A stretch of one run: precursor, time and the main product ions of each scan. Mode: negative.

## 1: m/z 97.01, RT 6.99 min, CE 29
52.69 <24>
96.68 <1000>

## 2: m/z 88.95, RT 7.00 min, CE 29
74.94 <1>
88.80 <1000>

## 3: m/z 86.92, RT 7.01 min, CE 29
57.97 <1>
86.68 <1000>

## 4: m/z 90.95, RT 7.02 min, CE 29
89.91 <253>
90.83 <1000>

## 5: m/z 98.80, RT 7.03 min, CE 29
54.62 <45>
98.71 <1000>

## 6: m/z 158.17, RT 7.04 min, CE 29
96.89 <5>
112.98 <20>
126.97 <5>
128.99 <6>
138.81 <16>
157.94 <1000>

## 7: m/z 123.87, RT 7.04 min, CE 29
59.81 <15>
61.80 <1000>
78.43 <43>
79.70 <714>
92.60 <17>
103.89 <26>
104.98 <38>
105.82 <23>
123.79 <229>

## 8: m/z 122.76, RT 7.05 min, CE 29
59.77 <47>
77.77 <104>
93.89 <103>
102.91 <62>
103.99 <43>
104.85 <113>
122.91 <1000>

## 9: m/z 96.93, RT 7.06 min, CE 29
52.73 <32>
96.73 <1000>

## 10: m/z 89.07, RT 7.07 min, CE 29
58.91 <2>
70.88 <1>
88.72 <1000>

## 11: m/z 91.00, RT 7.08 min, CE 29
70.80 <11>
88.93 <18>
90.80 <1000>

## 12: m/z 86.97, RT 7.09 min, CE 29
85.70 <71>
86.69 <1000>

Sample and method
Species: Nicotiana tabacum
Preparation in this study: Lyophilized leaf (6 mg) extracted in methanol with recovery standards on a MicroLab STAR system; split for LC and GC. LC-MS on Thermo LTQ in positive and negative ion modes.
This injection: material: leaf; strain: White Burley; method: LC-MS negative ion mode, Thermo LTQ
Project: M-CMV infected Nicotiana tabacum
